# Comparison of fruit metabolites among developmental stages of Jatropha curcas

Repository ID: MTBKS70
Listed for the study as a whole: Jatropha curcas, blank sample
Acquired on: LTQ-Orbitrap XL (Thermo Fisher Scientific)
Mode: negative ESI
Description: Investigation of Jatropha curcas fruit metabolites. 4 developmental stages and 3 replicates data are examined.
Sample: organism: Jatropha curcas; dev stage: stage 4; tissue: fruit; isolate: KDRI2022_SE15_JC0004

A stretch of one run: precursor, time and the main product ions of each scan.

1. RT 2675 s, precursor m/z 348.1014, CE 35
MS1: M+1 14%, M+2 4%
data = {207.1420: 100, 270.1353: 1, 304.0433: 88}

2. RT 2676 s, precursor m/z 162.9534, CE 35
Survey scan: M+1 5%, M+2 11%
data = {97.0060: 3, 119.9608: 2, 125.0217: 100, 126.9508: 96, 133.1023: 2}

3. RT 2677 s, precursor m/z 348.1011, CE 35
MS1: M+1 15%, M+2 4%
data = {207.0283: 100, 270.2547: 1, 304.1312: 84}

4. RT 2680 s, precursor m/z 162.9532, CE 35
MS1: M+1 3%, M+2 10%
data = {119.0736: 2, 125.0613: 100, 127.0040: 98, 131.8627: 4, 135.9721: 3}

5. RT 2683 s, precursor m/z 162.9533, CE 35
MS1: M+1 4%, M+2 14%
data = {125.0463: 77, 127.0605: 100, 131.0426: 3, 145.1579: 3}

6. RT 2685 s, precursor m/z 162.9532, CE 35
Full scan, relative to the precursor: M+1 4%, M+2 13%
data = {119.0142: 12, 124.9962: 85, 127.0068: 100}

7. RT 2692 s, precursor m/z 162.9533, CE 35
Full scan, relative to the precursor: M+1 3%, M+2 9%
data = {119.0378: 4, 125.0501: 85, 127.0442: 100, 136.0517: 2}

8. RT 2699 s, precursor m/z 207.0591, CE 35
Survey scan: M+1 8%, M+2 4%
data = {74.0341: 36, 134.0445: 4, 161.0914: 2, 163.1850: 3, 164.0583: 1, 173.1481: 100, 189.1205: 9}

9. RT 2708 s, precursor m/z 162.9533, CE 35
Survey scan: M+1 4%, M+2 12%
data = {72.0322: 3, 103.0796: 2, 119.0276: 9, 125.0309: 100, 126.9674: 100, 162.9519: 37}

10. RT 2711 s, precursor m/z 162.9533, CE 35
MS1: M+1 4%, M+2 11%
data = {88.9521: 2, 119.0538: 4, 125.0408: 100, 126.9227: 84, 135.1541: 4}

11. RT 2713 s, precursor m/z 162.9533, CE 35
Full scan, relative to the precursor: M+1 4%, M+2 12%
data = {117.0604: 2, 118.9732: 12, 125.0318: 100, 127.0130: 98}

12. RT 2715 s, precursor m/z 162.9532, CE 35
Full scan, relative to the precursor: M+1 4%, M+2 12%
data = {125.0379: 94, 127.0056: 100, 131.1272: 2}

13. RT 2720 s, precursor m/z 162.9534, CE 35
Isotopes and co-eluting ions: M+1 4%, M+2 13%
data = {125.0983: 78, 127.0670: 100, 130.9557: 1, 134.9485: 2, 144.8256: 3, 145.8935: 2}

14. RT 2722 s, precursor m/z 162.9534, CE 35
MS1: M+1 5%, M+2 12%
data = {95.0022: 3, 113.0457: 2, 119.1094: 12, 124.9996: 83, 127.0940: 100, 134.1156: 2, 136.1732: 4}

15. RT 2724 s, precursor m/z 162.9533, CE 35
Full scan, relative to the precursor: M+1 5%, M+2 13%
data = {119.1602: 6, 125.0033: 100, 127.0405: 88, 134.1133: 1}

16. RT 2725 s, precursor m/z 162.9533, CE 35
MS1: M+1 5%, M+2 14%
data = {119.0866: 3, 124.9607: 100, 127.0456: 79}

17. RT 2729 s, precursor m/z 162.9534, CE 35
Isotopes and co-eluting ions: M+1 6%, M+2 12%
data = {58.9288: 1, 88.9642: 2, 111.0953: 4, 118.9686: 6, 119.9611: 2, 125.0958: 100, 127.0019: 54}

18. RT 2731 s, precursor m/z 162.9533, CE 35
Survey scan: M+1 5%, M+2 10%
data = {119.0242: 6, 125.0646: 97, 127.0168: 100}

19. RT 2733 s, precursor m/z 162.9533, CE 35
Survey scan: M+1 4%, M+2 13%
data = {119.0715: 2, 125.0150: 100, 127.0358: 100}

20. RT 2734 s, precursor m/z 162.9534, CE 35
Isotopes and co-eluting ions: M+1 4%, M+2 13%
data = {119.0864: 5, 125.0198: 86, 126.0162: 2, 127.0301: 100, 136.0549: 3, 145.0605: 3}

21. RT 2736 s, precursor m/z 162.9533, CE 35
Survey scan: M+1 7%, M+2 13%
data = {101.1325: 3, 125.1103: 87, 126.9554: 100}

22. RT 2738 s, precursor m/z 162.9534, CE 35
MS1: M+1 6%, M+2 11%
data = {117.0776: 2, 118.9489: 6, 121.1523: 4, 124.9784: 100, 127.0067: 83, 144.8340: 3}

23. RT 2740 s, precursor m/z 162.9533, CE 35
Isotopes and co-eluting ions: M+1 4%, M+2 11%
data = {112.9222: 3, 119.1186: 6, 125.0397: 100, 127.0208: 79, 145.0245: 5}

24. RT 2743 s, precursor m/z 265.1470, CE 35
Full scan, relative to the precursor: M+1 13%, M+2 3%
data = {96.9293: 100}

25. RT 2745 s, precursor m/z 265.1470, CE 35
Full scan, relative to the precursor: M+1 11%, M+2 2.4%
data = {96.9154: 100}

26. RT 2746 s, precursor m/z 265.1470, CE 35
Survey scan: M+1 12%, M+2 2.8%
data = {79.9876: 1, 96.9472: 100}

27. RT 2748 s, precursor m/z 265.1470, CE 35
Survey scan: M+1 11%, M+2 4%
data = {80.0405: 1, 96.9630: 100}

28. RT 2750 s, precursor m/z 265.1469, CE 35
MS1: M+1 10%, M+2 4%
data = {79.9902: 2, 96.9260: 100}

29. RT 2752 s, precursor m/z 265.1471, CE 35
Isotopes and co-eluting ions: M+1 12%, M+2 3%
data = {80.0319: 1, 96.9220: 100}

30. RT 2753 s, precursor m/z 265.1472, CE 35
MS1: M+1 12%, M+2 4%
data = {80.0673: 1, 96.9806: 100}

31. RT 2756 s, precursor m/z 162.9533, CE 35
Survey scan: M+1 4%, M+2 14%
data = {95.0505: 4, 118.9489: 20, 124.9843: 95, 126.9941: 100, 135.1458: 2}

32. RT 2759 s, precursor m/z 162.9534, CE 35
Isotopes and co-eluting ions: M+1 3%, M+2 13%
data = {101.1231: 2, 125.0685: 81, 127.0849: 100, 135.0877: 7}

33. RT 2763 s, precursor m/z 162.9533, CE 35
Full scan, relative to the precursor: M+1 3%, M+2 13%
data = {119.0550: 3, 125.0649: 60, 126.9857: 100}

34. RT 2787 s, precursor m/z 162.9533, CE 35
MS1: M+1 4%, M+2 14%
data = {65.0741: 3, 119.0782: 5, 125.0950: 100, 127.0516: 76, 134.9532: 3}

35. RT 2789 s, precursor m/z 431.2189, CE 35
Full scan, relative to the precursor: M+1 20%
data = {151.0335: 1, 152.9854: 100, 171.0767: 8}

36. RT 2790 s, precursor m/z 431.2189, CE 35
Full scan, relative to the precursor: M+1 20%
data = {151.0446: 1, 152.9579: 100, 171.0529: 8}

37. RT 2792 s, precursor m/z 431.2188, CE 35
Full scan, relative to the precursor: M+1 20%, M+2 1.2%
data = {151.0542: 2, 153.0298: 100, 171.0924: 9}

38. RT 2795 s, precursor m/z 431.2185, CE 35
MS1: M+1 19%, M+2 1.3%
data = {151.1132: 1, 152.9767: 100, 170.9653: 8}

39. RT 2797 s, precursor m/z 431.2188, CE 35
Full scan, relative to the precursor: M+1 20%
data = {151.0885: 1, 153.0064: 100, 171.0042: 8}

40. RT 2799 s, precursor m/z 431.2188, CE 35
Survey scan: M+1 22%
data = {151.0674: 1, 152.9763: 100, 170.9789: 8}

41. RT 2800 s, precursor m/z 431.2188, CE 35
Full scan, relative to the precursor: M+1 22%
data = {151.0963: 1, 152.9742: 100, 171.0637: 8}

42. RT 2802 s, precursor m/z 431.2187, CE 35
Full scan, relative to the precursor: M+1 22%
data = {151.0975: 1, 152.9676: 100, 171.0228: 8}

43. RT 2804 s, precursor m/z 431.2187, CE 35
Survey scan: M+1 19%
data = {150.9640: 1, 152.9841: 100, 171.0767: 7}

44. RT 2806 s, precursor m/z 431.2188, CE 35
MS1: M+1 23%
data = {152.9852: 100, 170.9897: 8}

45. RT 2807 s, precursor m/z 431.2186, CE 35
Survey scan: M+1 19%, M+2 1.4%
data = {151.0145: 1, 152.9914: 100, 171.0925: 8}

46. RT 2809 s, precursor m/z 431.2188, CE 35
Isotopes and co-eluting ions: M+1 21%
data = {151.0763: 1, 152.9788: 100, 170.9751: 8}

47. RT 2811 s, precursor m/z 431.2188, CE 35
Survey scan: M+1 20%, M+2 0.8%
data = {152.9954: 100, 170.9623: 9}

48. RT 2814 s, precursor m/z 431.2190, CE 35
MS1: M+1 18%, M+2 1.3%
data = {151.0209: 1, 152.9946: 100, 171.0289: 8}

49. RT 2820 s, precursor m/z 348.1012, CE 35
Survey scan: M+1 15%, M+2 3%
data = {207.0878: 100, 270.0473: 1, 304.1060: 81}

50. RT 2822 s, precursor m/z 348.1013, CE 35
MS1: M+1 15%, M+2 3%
data = {207.0611: 100, 304.1189: 89}

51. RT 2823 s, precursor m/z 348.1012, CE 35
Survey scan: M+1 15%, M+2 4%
data = {207.0066: 100, 304.1216: 84}

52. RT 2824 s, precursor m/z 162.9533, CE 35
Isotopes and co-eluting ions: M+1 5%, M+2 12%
data = {118.9846: 11, 124.9960: 81, 127.0419: 100, 134.8974: 3}

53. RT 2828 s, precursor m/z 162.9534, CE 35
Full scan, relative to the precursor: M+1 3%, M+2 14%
data = {125.0826: 83, 126.9429: 100, 131.1069: 2, 131.9978: 2, 144.8855: 2}

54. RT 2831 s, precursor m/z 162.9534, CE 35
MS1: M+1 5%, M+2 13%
data = {79.0861: 2, 118.9344: 5, 124.9973: 100, 127.0655: 81, 145.1837: 2}

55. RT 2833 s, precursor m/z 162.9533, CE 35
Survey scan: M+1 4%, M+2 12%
data = {120.1227: 3, 120.9751: 2, 125.0534: 100, 127.0548: 86}

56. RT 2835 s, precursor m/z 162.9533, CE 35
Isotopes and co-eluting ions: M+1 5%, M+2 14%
data = {125.0653: 99, 127.0181: 100, 127.9366: 4}

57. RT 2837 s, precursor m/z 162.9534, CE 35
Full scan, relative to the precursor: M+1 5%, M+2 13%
data = {91.0541: 2, 120.0581: 5, 125.0717: 85, 127.0490: 100}

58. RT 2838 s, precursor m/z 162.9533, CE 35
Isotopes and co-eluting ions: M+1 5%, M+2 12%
data = {82.9201: 3, 118.9792: 5, 125.0123: 71, 127.0198: 100}

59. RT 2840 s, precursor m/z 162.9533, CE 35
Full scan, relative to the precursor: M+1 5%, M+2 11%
data = {98.9712: 2, 119.1156: 7, 124.9792: 100, 127.0982: 80}

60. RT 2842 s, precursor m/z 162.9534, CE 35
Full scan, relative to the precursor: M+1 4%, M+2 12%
data = {90.9317: 4, 125.0359: 71, 127.0657: 100}
